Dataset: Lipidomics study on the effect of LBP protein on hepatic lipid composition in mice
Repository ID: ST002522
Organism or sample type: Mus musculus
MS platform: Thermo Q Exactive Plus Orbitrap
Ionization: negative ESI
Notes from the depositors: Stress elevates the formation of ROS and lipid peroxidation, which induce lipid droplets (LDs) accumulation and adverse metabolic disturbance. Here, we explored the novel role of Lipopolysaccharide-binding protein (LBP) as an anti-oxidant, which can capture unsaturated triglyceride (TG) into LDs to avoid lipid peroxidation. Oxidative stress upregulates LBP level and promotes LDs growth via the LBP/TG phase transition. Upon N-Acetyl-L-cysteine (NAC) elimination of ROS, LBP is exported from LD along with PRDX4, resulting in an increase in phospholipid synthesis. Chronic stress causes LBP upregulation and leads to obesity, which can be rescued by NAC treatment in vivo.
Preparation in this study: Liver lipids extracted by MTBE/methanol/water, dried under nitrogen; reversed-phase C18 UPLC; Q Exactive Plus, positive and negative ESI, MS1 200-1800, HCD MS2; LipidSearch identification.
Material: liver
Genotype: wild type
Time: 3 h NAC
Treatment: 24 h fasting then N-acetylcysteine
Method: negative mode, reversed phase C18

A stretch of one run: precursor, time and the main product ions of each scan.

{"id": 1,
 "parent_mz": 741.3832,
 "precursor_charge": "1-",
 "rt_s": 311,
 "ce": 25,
 "ions": [[100.9324,69],[115.9196,999],[158.9747,867],[161.1043,36],[228.0394,60],[228.0614,69],[301.2162,40],[481.8316,33],[550.3755,39]]}

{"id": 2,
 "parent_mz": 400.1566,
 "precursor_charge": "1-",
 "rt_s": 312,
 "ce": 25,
 "ions": [[99.9248,774],[115.9199,735],[116.9280,281],[127.8568,180],[144.9231,509],[263.8583,194],[355.1579,999]]}

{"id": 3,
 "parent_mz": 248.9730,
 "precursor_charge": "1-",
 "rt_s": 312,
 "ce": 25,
 "ions": [[112.9846,55],[154.9728,9],[248.9728,999]]}

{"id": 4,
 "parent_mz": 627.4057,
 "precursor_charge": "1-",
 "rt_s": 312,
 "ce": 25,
 "ions": [[146.0809,96],[217.1185,69],[277.1226,999],[321.2792,227],[380.2960,78]]}

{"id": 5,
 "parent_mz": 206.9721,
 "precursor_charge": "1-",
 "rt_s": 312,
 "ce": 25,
 "ions": [[100.9670,33],[118.9923,154],[121.0281,50],[162.9820,999],[163.0757,42],[163.1119,59],[164.8947,65],[206.9721,479]]}

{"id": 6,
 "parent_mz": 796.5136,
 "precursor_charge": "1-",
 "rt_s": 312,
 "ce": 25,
 "ions": [[158.9749,137],[192.9703,148],[193.1234,223],[255.2320,361],[277.7303,140],[301.2114,531],[338.3547,148],[361.2388,492],[446.4662,155],[554.5164,130],[681.7564,200],[796.5175,999]]}

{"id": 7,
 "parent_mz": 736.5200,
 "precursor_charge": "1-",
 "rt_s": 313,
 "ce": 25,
 "ions": [[86.9462,43],[93.2886,43],[225.7521,52],[237.5775,47],[258.5607,39],[274.4323,39],[297.4444,50],[736.5183,999]]}

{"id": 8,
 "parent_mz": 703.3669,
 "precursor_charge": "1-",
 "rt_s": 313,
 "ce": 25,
 "ions": [[100.9325,107],[115.9197,999],[158.9747,953],[301.2296,67]]}

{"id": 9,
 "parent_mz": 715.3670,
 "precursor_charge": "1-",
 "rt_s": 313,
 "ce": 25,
 "ions": [[100.9324,88],[115.9196,999],[158.9746,962],[228.1077,53]]}

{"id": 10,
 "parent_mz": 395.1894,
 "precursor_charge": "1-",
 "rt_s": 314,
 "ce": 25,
 "ions": [[93.0408,11],[99.9245,75],[115.9197,52],[116.9276,190],[146.9372,15],[168.0582,13],[174.9558,22],[190.9281,25],[229.8387,19],[322.9825,13],[351.1989,19],[365.1745,14],[383.1893,31],[395.1896,999]]}

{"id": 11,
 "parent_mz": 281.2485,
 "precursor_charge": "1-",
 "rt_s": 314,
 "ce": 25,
 "ions": [[234.9318,16],[281.2483,999]]}

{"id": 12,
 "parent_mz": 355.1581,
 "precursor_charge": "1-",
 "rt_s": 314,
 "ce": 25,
 "ions": [[89.9058,17],[99.0777,16],[99.9245,67],[106.9968,18],[115.9196,47],[116.9275,231],[144.9081,20],[197.2313,21],[301.2176,32],[343.1580,44],[351.3543,20],[355.1579,999]]}

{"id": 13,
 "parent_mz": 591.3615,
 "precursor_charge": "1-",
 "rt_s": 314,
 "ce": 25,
 "ions": [[78.9636,204],[113.0232,785],[148.9682,177],[168.0582,194],[202.9029,167],[277.1217,999],[295.2657,202],[301.2130,389],[415.3585,256],[469.8255,191]]}

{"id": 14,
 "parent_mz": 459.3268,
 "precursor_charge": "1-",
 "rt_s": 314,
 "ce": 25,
 "ions": [[144.8969,16],[174.9554,37],[301.2207,64],[459.3268,999]]}

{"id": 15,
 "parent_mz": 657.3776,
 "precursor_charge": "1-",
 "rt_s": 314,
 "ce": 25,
 "ions": [[110.9358,74],[112.9844,999],[121.9937,72],[127.8833,57],[168.0436,65],[219.1152,65],[226.7644,148],[226.7904,110],[234.7464,61],[301.2120,105],[301.2449,89],[528.2196,90],[601.9767,61],[613.4379,67]]}

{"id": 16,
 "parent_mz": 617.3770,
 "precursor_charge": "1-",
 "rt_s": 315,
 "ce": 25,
 "ions": [[277.1223,999],[301.2090,191],[321.2791,102],[549.1111,98],[617.3754,133]]}

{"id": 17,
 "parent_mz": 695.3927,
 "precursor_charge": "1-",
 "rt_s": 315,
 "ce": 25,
 "ions": [[112.9845,999],[301.2165,45],[367.2722,34],[592.2760,35]]}

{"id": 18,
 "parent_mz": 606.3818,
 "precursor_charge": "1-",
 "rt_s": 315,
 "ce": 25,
 "ions": [[144.8946,37],[227.7794,99],[277.1227,71],[278.1266,58],[301.2181,47],[528.4802,35],[543.8126,37],[606.3829,999]]}

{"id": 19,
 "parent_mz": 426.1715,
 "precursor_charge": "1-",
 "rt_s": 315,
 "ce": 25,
 "ions": [[87.0471,245],[97.9012,257],[99.9247,813],[110.9464,325],[115.9194,730],[144.9223,307],[288.8217,306],[301.2188,507],[369.2413,369],[381.1735,999],[418.0418,239]]}

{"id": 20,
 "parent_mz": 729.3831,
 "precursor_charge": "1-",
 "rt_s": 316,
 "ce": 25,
 "ions": [[96.9111,47],[100.9323,58],[109.8668,50],[115.9196,904],[158.9746,999],[176.0394,47],[192.9741,48],[424.6526,47],[495.3269,55],[519.5177,48],[661.6443,48],[721.7978,54]]}

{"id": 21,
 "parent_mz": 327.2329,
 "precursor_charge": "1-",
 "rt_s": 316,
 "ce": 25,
 "ions": [[229.1962,225],[231.0679,125],[281.2481,176],[283.2431,739],[327.2300,999]]}

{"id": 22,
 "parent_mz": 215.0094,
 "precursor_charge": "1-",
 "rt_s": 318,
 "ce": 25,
 "ions": [[214.9604,8],[214.9704,5],[215.0092,999],[215.0588,7],[215.1277,9]]}

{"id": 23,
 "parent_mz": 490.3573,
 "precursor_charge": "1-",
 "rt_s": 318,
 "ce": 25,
 "ions": [[96.1507,29],[96.8246,37],[164.7385,32],[229.5242,39],[390.4529,38],[490.3572,999]]}

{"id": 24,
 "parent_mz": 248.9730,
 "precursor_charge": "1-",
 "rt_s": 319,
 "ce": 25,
 "ions": [[112.9846,49],[154.9728,7],[248.9729,999]]}

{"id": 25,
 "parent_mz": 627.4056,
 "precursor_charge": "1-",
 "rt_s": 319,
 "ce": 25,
 "ions": [[110.9371,120],[277.1225,999],[300.7257,120],[301.2006,165],[301.2380,161],[321.2794,362],[467.1820,125]]}

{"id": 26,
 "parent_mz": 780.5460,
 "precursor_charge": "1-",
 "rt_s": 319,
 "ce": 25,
 "ions": [[122.9838,25],[197.2266,29],[228.0606,41],[301.2190,46],[339.7667,29],[453.1155,32],[559.8519,27],[650.5460,30],[780.5455,999]]}

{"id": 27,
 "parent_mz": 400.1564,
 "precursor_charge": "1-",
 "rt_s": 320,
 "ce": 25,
 "ions": [[99.9248,543],[115.9195,803],[116.9282,190],[144.9066,189],[144.9222,320],[165.1042,199],[301.2141,763],[309.0116,230],[355.1565,999],[364.1682,220]]}

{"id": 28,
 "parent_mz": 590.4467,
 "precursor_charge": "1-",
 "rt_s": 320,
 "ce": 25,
 "ions": [[144.9063,52],[168.0545,60],[190.9563,46],[301.2184,93],[590.4467,999]]}

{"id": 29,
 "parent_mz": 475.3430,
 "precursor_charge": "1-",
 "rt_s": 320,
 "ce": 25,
 "ions": [[78.6717,114],[231.3886,94],[283.2638,308],[428.0717,86],[475.3432,999]]}

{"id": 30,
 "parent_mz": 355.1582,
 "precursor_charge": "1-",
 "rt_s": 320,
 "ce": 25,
 "ions": [[99.8912,19],[99.9246,53],[100.9324,22],[115.9196,64],[116.9274,198],[178.1709,19],[301.2236,56],[343.1572,50],[351.2142,19],[355.1577,999]]}

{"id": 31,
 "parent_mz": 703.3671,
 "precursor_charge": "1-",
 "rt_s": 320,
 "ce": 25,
 "ions": [[91.0127,143],[115.9196,999],[130.1558,113],[141.1284,125],[158.9748,751],[227.9370,266],[301.2158,213],[665.1722,132]]}

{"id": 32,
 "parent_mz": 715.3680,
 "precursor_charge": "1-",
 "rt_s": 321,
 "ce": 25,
 "ions": [[76.8793,192],[115.9196,999],[120.9285,190],[139.9610,196],[158.9746,848],[301.2235,730],[345.6931,189],[573.7542,227]]}

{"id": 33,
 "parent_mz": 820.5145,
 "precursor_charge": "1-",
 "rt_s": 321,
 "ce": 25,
 "ions": [[230.8616,645],[264.7471,500],[295.2273,701],[327.2313,999],[820.5102,719]]}

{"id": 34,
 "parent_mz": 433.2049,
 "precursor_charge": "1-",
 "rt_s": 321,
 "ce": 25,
 "ions": [[99.9245,414],[116.9274,261],[154.8636,190],[187.8477,171],[231.1391,196],[271.0626,208],[433.2018,999]]}

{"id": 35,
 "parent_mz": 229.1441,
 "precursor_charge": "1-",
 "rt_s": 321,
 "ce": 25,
 "ions": [[85.0081,100],[99.0073,122],[182.9536,290],[211.1335,223],[213.1328,115],[229.1441,999]]}

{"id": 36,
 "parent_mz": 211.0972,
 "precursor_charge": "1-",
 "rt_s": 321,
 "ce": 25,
 "ions": [[149.0968,212],[154.9586,246],[167.0711,230],[167.1072,769],[167.1437,643],[182.9534,400],[211.0982,999]]}

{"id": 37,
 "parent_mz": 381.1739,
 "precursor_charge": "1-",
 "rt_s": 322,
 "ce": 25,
 "ions": [[86.9834,18],[99.9248,117],[100.9249,19],[115.9192,61],[116.9275,228],[151.1804,16],[227.7740,30],[301.2358,18],[369.1742,40],[381.1737,999]]}

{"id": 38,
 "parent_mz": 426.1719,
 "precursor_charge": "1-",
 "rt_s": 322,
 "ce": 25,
 "ions": [[99.9248,804],[110.9407,137],[115.9197,697],[116.9276,186],[144.9223,230],[226.7722,369],[226.7951,180],[301.2254,261],[346.9806,162],[381.1743,999]]}

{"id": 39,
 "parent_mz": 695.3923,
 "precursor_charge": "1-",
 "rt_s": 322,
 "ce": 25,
 "ions": [[79.1088,97],[110.9388,170],[112.9845,999],[301.1989,150],[301.2338,316],[406.4192,102],[606.3397,113],[622.7874,109]]}

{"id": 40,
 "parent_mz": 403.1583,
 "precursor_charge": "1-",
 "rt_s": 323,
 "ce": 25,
 "ions": [[99.9246,999],[110.9310,254],[115.9194,440],[116.9275,276],[197.2139,239],[301.2044,358],[301.2383,470],[339.7813,240],[346.7854,272],[403.1588,771]]}

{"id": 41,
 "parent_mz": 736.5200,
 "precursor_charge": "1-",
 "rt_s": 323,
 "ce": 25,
 "ions": [[141.9807,86],[253.0497,80],[615.9571,93],[617.8794,95],[736.5177,999]]}

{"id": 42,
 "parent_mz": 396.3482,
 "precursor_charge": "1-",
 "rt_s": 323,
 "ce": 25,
 "ions": [[99.9244,65],[130.0863,349],[169.1969,19],[192.9290,25],[229.0009,21],[234.7297,21],[352.3604,23],[396.3483,999]]}

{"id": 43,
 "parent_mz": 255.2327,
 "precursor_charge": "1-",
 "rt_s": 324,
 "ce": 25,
 "ions": [[186.9288,48],[255.2323,999]]}

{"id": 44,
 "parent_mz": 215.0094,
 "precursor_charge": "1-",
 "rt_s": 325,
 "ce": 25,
 "ions": [[214.9602,8],[215.0091,999],[215.0479,6],[215.0577,6],[215.1276,9]]}

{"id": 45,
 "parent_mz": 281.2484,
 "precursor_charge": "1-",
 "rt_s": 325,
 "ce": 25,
 "ions": [[110.9429,15],[281.2481,999]]}

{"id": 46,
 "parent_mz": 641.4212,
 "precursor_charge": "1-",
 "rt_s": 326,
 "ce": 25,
 "ions": [[239.2416,154],[241.0798,171],[277.1212,999],[335.2947,167],[443.9923,186],[513.6863,155]]}

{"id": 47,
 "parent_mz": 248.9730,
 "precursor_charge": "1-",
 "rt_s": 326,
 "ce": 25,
 "ions": [[112.9845,54],[154.9727,11],[248.9727,999]]}

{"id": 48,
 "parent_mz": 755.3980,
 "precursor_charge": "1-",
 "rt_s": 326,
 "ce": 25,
 "ions": [[115.9196,999],[158.9746,814],[254.0199,62],[284.9312,80],[301.2355,161],[529.4978,72]]}

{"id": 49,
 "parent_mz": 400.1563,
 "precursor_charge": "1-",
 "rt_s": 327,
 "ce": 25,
 "ions": [[99.9246,642],[106.9049,333],[110.9443,285],[115.9194,676],[284.0309,233],[301.2116,823],[355.1570,999]]}

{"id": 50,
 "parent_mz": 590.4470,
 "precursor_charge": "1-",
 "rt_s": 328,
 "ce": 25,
 "ions": [[160.1342,19],[168.0576,24],[301.2195,71],[516.4393,26],[590.4465,999]]}

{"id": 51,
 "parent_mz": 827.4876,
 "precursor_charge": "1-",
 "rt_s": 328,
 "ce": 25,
 "ions": [[115.9966,140],[168.0644,138],[283.2423,301],[289.2180,999],[301.2192,443],[327.2339,456],[827.4860,418]]}

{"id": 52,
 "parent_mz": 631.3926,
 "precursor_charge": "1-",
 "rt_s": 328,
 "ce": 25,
 "ions": [[148.1580,374],[277.1224,999],[301.2157,936],[425.9615,463]]}

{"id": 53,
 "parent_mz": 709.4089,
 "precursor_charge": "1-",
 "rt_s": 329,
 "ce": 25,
 "ions": [[98.9446,130],[112.9844,999],[151.8790,130],[229.7610,161],[413.0427,142],[502.8578,157],[526.3601,146]]}

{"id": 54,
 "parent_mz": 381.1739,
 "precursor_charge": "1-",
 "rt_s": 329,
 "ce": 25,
 "ions": [[99.9246,87],[115.9195,62],[116.9275,199],[165.0790,23],[227.7907,37],[381.1740,999]]}

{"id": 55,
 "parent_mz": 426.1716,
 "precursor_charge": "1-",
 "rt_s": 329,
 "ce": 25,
 "ions": [[99.9247,720],[115.9199,679],[144.8972,295],[301.2245,698],[381.1737,999],[404.3659,291]]}

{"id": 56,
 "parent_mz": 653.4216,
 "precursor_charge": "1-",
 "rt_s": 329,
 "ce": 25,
 "ions": [[227.9398,195],[255.2311,121],[277.1226,999],[301.2155,204],[347.2951,212],[465.9265,124]]}

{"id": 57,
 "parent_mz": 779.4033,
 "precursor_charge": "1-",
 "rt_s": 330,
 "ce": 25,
 "ions": [[115.9199,999],[158.9747,902],[279.0417,235],[323.0107,233],[349.7771,280],[445.7208,282],[563.3691,329]]}

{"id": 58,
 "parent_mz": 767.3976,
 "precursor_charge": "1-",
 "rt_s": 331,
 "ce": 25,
 "ions": [[87.9175,39],[100.9326,67],[115.9197,999],[144.8613,45],[158.9748,669],[162.9125,44],[176.1585,48],[227.7718,51],[306.2149,51],[461.5024,53]]}

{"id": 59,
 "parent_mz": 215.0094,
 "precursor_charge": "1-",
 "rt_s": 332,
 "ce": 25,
 "ions": [[214.9608,5],[214.9705,5],[215.0093,999],[215.0484,6],[215.0582,9],[215.1271,11]]}

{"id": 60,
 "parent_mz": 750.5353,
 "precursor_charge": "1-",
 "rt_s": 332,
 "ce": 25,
 "ions": [[78.0785,17],[301.2227,38],[568.9333,20],[669.3367,20],[750.5344,999]]}

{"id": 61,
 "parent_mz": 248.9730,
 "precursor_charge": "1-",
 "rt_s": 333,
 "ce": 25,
 "ions": [[112.9846,21],[248.9729,999]]}

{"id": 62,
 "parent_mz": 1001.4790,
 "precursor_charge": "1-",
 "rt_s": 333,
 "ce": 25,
 "ions": [[152.9952,37],[229.1952,60],[283.2427,351],[301.2114,61],[327.2327,999],[537.2608,49],[865.5029,817]]}

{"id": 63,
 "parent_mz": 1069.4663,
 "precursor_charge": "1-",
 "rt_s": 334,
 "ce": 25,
 "ions": [[92.8926,43],[112.9844,50],[127.8925,40],[176.1207,48],[227.1257,131],[229.1992,52],[234.1205,52],[283.2426,325],[301.2038,65],[301.2369,65],[327.2332,999],[327.2771,62],[347.7607,47],[477.7710,45],[485.5932,54],[537.2647,84],[753.5684,51],[865.5025,997]]}

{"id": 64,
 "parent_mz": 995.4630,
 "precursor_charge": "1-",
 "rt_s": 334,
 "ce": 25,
 "ions": [[98.0852,49],[109.8468,61],[143.8472,47],[146.8248,65],[180.9221,74],[236.9473,82],[254.9581,140],[283.8719,52],[301.2169,105],[310.9853,154],[328.9951,999],[519.1843,90],[593.2200,211],[601.8295,65],[621.2148,94],[639.2285,158],[903.4567,110]]}

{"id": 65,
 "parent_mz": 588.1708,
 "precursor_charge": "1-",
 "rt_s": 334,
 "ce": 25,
 "ions": [[153.0513,86],[261.1496,86],[301.2322,324],[303.2313,264],[336.2215,420],[350.2343,99],[471.3700,91],[499.1811,405],[528.3077,111],[530.1664,270],[543.1714,999],[588.1689,503]]}

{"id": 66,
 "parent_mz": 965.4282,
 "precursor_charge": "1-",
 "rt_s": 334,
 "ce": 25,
 "ions": [[78.9579,489],[152.9955,348],[196.8943,431],[235.9167,339],[301.2147,240],[547.1590,290],[609.1981,287],[610.1946,515],[621.1941,315],[694.5371,263],[706.1535,225],[720.0730,289],[919.4180,246],[947.4128,555],[965.4261,999]]}

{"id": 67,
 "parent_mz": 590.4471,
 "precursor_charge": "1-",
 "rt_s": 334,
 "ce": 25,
 "ions": [[104.8815,25],[301.2133,59],[336.2225,32],[365.3414,147],[545.1771,36],[590.4453,999]]}

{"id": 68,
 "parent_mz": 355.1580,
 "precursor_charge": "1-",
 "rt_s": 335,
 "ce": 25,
 "ions": [[89.0235,59],[116.9275,222],[124.1544,39],[283.2654,82],[301.2377,77],[355.1583,999]]}

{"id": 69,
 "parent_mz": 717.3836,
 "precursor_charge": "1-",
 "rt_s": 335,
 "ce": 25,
 "ions": [[100.9324,116],[115.9198,999],[158.9747,914],[301.2386,114],[316.3339,53],[477.7380,56]]}

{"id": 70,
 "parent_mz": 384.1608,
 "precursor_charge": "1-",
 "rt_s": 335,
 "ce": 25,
 "ions": [[99.9245,629],[115.9200,366],[116.9277,542],[194.9394,184],[202.0638,182],[301.2250,872],[358.1829,999]]}

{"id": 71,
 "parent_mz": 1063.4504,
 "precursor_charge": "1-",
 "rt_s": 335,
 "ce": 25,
 "ions": [[128.8924,225],[236.9476,483],[255.8912,226],[301.2277,539],[304.9364,370],[310.9832,449],[328.9955,835],[360.7529,222],[457.1925,240],[481.3015,258],[519.1834,256],[575.2086,454],[587.1653,231],[593.2184,371],[621.2192,999],[661.2012,428],[903.4438,863],[971.4258,370]]}

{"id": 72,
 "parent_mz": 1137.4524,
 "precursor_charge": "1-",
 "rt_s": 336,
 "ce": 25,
 "ions": [[112.9844,163],[191.9854,89],[283.2428,286],[327.2338,744],[758.2597,93],[865.5036,999]]}

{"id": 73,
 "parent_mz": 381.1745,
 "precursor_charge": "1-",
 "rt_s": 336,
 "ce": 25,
 "ions": [[99.9245,87],[110.9383,32],[115.9194,69],[116.9272,208],[137.9873,31],[301.1980,31],[301.2327,45],[319.8033,29],[369.1741,35],[381.1740,999]]}

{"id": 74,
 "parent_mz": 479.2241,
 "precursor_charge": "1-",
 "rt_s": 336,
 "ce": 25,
 "ions": [[82.3624,389],[87.6554,332],[113.2997,334],[166.4658,355],[226.6093,999],[301.2176,566],[358.9745,392],[359.1561,384]]}
